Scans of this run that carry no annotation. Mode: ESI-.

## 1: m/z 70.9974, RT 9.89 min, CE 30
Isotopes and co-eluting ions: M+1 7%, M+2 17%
strong (>30%): 56.0574 58.1799 68.6269 68.8103

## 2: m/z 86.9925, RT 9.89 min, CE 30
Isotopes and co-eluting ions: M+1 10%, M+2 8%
strong (>30%): 74.9925
medium (5-30%): 65.6494 67.8263 73.8187

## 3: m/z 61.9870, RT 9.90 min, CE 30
strong (>30%): 61.9870

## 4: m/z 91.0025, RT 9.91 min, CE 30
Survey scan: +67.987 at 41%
strong (>30%): 60.1117 81.7938

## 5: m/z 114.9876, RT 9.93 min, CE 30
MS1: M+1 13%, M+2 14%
strong (>30%): 102.9875
medium (5-30%): 70.9976 86.9926
weak (<5%): 58.9976 114.9876

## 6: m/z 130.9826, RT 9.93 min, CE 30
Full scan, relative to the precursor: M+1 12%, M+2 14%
strong (>30%): 102.9880
medium (5-30%): 65.9422 84.8069

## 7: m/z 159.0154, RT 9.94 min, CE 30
strong (>30%): 102.9876 130.9826
medium (5-30%): 86.9926 114.9876
weak (<5%): 70.9977 130.9590

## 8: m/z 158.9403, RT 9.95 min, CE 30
strong (>30%): 130.9826
medium (5-30%): 86.9926 102.9876 114.9876
weak (<5%): 70.9976 130.9530 131.0063

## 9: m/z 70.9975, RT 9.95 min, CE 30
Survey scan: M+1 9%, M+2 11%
strong (>30%): 51.7437 52.8258 53.3418 57.4397 57.7857 60.4783 61.0147 61.1073 61.5062 64.6169

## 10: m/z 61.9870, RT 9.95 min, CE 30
strong (>30%): 61.9870

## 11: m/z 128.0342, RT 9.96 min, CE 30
strong (>30%): 128.0343
weak (<5%): 66.9466 78.0112 119.9821

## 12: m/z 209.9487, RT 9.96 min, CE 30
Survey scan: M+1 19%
strong (>30%): 61.9870 209.9487

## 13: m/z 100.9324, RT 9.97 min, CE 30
strong (>30%): 100.9324
medium (5-30%): 59.0124 71.0127 73.0283

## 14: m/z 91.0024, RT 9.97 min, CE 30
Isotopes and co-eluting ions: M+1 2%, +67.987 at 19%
strong (>30%): 64.5577 71.0690 84.2396

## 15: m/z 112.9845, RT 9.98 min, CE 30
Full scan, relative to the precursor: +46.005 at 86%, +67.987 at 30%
strong (>30%): 55.6081 79.9558

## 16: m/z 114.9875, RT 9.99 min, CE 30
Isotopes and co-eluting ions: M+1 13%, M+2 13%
strong (>30%): 102.9876
medium (5-30%): 86.9926
weak (<5%): 58.9977 70.9976

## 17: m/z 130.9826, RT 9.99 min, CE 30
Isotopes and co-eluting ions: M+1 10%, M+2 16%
strong (>30%): 55.9682 56.0235 64.0763 102.9874

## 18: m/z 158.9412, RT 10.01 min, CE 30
strong (>30%): 102.9876 130.9826
medium (5-30%): 86.9926 114.9876
weak (<5%): 70.9976 131.0069

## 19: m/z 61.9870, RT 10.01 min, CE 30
strong (>30%): 61.9870

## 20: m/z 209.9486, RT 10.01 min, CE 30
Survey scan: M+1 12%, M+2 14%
strong (>30%): 61.9870 209.9488

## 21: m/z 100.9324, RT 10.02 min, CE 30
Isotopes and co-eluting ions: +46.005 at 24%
strong (>30%): 100.9325
medium (5-30%): 73.0284

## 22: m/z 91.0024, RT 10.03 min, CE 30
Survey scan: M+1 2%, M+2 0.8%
strong (>30%): 54.7181 60.9832 78.1786 79.5495

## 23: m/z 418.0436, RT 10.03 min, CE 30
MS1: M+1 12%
strong (>30%): 61.9870 213.7812 311.0575
medium (5-30%): 158.9776 188.9733 418.0443
weak (<5%): 82.9682 207.0569 263.0360 355.0474

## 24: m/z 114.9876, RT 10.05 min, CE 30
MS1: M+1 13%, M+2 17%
strong (>30%): 102.9876
medium (5-30%): 86.9928
weak (<5%): 70.9977

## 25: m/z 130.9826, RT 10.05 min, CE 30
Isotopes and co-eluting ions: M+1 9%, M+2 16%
strong (>30%): 51.8474 59.4884 95.2885 102.9874

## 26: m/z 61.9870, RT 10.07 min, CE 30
strong (>30%): 61.9870

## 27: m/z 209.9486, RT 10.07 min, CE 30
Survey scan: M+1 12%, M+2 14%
strong (>30%): 61.9871 209.9487
weak (<5%): 52.4859

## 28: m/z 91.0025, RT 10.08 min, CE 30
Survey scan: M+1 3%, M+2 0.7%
strong (>30%): 56.9330 64.0993 80.5847 80.6360

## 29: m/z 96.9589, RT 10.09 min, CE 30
strong (>30%): 96.9589
medium (5-30%): 79.9562
weak (<5%): 78.9578

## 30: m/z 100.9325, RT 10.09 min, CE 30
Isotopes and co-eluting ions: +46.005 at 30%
strong (>30%): 100.9325
medium (5-30%): 59.0126 73.0283 79.9251

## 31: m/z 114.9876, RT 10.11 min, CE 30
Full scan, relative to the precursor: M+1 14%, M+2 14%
strong (>30%): 102.9876
medium (5-30%): 86.9925
weak (<5%): 70.9974 85.0797

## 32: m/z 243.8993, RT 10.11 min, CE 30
strong (>30%): 61.9871 197.9059 243.8994
weak (<5%): 151.9133 175.9682

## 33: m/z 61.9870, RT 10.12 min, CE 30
strong (>30%): 61.9870

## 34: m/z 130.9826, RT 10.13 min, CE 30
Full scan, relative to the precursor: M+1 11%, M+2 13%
strong (>30%): 118.9652
weak (<5%): 54.5449 61.9871 90.9702

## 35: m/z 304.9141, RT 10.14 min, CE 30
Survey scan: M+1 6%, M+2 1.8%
strong (>30%): 146.9602 174.9553
weak (<5%): 118.9652 174.9917 248.9243 276.9192 304.9144

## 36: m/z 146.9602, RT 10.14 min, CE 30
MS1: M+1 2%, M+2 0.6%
strong (>30%): 118.9652
medium (5-30%): 90.9703
weak (<5%): 52.3559 120.8178 146.9604

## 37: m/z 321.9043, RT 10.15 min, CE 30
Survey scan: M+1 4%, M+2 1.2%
strong (>30%): 61.9871 191.9458
medium (5-30%): 163.9507
weak (<5%): 174.9557 191.9876 321.9044

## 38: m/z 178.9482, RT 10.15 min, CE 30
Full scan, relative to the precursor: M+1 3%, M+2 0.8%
strong (>30%): 150.9532
medium (5-30%): 122.9581 178.9484
weak (<5%): 150.9829

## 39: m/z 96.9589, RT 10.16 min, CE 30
strong (>30%): 96.9589
medium (5-30%): 79.9561

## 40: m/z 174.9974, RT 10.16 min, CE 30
strong (>30%): 146.9603
medium (5-30%): 118.9652

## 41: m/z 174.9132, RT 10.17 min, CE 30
strong (>30%): 146.9602
medium (5-30%): 118.9652
weak (<5%): 146.9327 146.9954

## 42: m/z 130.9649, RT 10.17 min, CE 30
strong (>30%): 118.9652
medium (5-30%): 90.9702

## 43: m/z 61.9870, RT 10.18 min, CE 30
strong (>30%): 61.9871

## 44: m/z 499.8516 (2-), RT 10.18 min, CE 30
strong (>30%): 174.9554 304.9144
medium (5-30%): 146.9603 434.8722 564.8309
weak (<5%): 118.9651 175.9594 213.4401 276.9192 305.9189

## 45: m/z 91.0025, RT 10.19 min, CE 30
strong (>30%): 52.0139 58.2939 59.5377 61.1872 69.7001 81.8861

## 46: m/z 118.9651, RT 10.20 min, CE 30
strong (>30%): 90.9703
medium (5-30%): 62.6120 77.7713 95.5265 99.6218 101.5122 106.8504

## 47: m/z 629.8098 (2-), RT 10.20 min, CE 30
strong (>30%): 174.9554 304.9143 434.8723
medium (5-30%): 146.9603 564.8311 694.7892 824.7470
weak (<5%): 118.9653 305.9185 954.7061

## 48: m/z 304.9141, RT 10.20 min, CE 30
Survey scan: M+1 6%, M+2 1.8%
strong (>30%): 146.9603 174.9554
weak (<5%): 174.9184 248.9241 276.9200 304.9146

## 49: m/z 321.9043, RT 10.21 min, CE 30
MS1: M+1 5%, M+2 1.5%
strong (>30%): 61.9870 191.9457
medium (5-30%): 163.9505
weak (<5%): 174.9550 321.9046

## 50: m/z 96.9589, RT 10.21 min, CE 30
strong (>30%): 96.9589
weak (<5%): 79.9561

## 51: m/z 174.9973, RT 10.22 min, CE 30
strong (>30%): 146.9603
medium (5-30%): 118.9652

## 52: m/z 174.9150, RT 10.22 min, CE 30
strong (>30%): 146.9603
medium (5-30%): 118.9652
weak (<5%): 146.9884

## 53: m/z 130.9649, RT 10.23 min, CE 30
strong (>30%): 118.9652
medium (5-30%): 90.9701
weak (<5%): 118.9859

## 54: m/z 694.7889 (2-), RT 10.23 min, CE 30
strong (>30%): 174.9554 304.9142 434.8722
medium (5-30%): 146.9603 564.8304 694.7895
weak (<5%): 276.9194 824.7468 954.7089

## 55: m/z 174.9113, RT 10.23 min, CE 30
strong (>30%): 146.9603
medium (5-30%): 118.9652
weak (<5%): 146.9324 146.9956

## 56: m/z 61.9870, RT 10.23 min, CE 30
strong (>30%): 61.9870

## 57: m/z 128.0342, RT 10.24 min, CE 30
strong (>30%): 128.0343
weak (<5%): 74.3656

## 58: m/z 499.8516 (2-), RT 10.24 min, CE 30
strong (>30%): 174.9554 304.9142
medium (5-30%): 146.9603 434.8725 564.8323
weak (<5%): 175.9595 276.9196 305.9174

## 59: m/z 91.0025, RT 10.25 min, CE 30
strong (>30%): 73.0214 89.1768

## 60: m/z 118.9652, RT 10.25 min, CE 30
strong (>30%): 90.9703
medium (5-30%): 67.3697 77.8997 89.4289 91.5501 109.7573

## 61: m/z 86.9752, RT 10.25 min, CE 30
strong (>30%): 51.5437 56.4303

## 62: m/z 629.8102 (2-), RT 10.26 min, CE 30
strong (>30%): 174.9554 304.9142 434.8722
medium (5-30%): 146.9603 564.8304 694.7885 824.7462
weak (<5%): 118.9653 305.9179 954.7099

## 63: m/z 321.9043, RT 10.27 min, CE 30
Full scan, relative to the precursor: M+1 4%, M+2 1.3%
strong (>30%): 61.9870 191.9457
medium (5-30%): 163.9506
weak (<5%): 146.9603 174.9552 321.9044

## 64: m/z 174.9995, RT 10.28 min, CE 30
strong (>30%): 146.9603
medium (5-30%): 118.9652
weak (<5%): 146.9885

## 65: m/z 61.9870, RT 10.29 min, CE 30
strong (>30%): 61.9870

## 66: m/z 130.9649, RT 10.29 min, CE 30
strong (>30%): 118.9652
weak (<5%): 90.9702 118.9445

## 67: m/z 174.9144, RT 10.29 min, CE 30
strong (>30%): 146.9603
medium (5-30%): 118.9652

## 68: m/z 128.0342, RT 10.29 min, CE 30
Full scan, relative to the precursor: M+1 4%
strong (>30%): 128.0343
weak (<5%): 61.9874 63.9360 64.6149 65.1038 72.7653 124.5996

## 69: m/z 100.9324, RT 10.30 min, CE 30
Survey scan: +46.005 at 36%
strong (>30%): 100.9324
medium (5-30%): 54.9924 59.0126 59.8905 79.0760

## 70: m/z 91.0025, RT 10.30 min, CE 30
strong (>30%): 56.2081 59.8427 65.3496 77.7240

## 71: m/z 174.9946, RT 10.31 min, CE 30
strong (>30%): 146.9602
medium (5-30%): 118.9652
weak (<5%): 146.9330

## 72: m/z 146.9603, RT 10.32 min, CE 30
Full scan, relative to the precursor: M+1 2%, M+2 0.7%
strong (>30%): 61.9871 118.9653
medium (5-30%): 90.9705 102.9479
weak (<5%): 50.0624 73.9327

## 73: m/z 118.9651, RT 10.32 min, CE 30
strong (>30%): 70.2686 90.9701 104.3846

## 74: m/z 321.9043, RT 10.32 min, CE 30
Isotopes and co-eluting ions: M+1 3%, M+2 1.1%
strong (>30%): 61.9871 191.9458
medium (5-30%): 163.9506
weak (<5%): 174.9554 191.9886 321.9045

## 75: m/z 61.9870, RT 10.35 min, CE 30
strong (>30%): 61.9870

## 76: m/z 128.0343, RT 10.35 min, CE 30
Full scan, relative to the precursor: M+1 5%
strong (>30%): 128.0343
weak (<5%): 55.1779 72.1650 93.8336 115.8954 121.5114

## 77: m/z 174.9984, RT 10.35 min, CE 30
strong (>30%): 146.9603
medium (5-30%): 118.9652
weak (<5%): 146.9320

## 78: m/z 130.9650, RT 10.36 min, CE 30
strong (>30%): 118.9652
weak (<5%): 90.9702 118.9852

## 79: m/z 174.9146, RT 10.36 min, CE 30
strong (>30%): 146.9603
medium (5-30%): 118.9652
weak (<5%): 146.9880

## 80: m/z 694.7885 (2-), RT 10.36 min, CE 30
strong (>30%): 174.9554 304.9143 434.8720
medium (5-30%): 146.9603 564.8301 694.7889
weak (<5%): 191.9460 276.9198 824.7483 954.7039

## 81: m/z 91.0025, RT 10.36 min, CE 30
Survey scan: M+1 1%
strong (>30%): 64.0786

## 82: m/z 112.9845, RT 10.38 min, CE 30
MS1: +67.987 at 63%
strong (>30%): 54.6877 57.2923 60.2938 60.7955 83.5433 91.1778 102.7826

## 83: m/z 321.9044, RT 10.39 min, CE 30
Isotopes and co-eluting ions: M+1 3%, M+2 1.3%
strong (>30%): 61.9871 191.9458
medium (5-30%): 163.9505
weak (<5%): 146.9603 174.9557 321.9049

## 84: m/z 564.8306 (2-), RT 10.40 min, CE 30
strong (>30%): 174.9554 304.9142 434.8723
medium (5-30%): 146.9603
weak (<5%): 216.9787 564.8337

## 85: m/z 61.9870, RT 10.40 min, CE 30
strong (>30%): 61.9870

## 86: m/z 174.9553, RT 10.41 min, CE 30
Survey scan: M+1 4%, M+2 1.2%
strong (>30%): 146.9602
medium (5-30%): 118.9652 174.9554
weak (<5%): 146.9879

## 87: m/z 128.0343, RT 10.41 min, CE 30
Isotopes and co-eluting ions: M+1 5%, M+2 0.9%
strong (>30%): 128.0343
weak (<5%): 57.6394 99.2961

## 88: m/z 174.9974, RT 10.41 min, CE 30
strong (>30%): 146.9602
medium (5-30%): 118.9652
weak (<5%): 146.9327 146.9955

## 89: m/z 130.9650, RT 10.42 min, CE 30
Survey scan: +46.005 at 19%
strong (>30%): 118.9652
medium (5-30%): 90.9703

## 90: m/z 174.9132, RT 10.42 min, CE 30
strong (>30%): 146.9602
medium (5-30%): 118.9652
weak (<5%): 146.9886

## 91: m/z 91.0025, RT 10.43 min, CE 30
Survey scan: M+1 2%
strong (>30%): 53.9658 64.8992 70.0476

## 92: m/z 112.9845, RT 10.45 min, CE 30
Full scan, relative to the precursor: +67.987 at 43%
strong (>30%): 53.9520 55.9469 64.9054 68.1007 73.9496 84.0944 84.9900 84.9961 86.9753 107.1084

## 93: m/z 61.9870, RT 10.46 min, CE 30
strong (>30%): 61.9870

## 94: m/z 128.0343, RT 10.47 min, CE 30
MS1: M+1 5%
strong (>30%): 128.0343
weak (<5%): 70.0920 120.9952

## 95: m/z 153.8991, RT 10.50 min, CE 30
strong (>30%): 61.9870 141.9114
medium (5-30%): 103.9191 123.9009
weak (<5%): 153.8992

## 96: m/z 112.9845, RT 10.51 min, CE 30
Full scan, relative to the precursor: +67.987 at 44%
strong (>30%): 53.0380 54.2622 59.5126 64.4463 93.8518

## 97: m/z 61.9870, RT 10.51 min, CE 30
strong (>30%): 61.9870

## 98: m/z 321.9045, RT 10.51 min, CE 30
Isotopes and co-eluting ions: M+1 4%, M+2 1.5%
strong (>30%): 61.9871 191.9458
medium (5-30%): 163.9507
weak (<5%): 146.9603 174.9551 321.9042

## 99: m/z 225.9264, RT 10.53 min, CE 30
strong (>30%): 61.9871 225.9266

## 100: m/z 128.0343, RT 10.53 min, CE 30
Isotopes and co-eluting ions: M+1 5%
strong (>30%): 128.0344
weak (<5%): 68.0811 85.9838 112.8916

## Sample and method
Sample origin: Arabidopsis thaliana
Instrument: Thermo Q Exactive HF hybrid Orbitrap
Run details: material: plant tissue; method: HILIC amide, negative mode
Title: Arabidopsis Nit1 knockout metabolomics
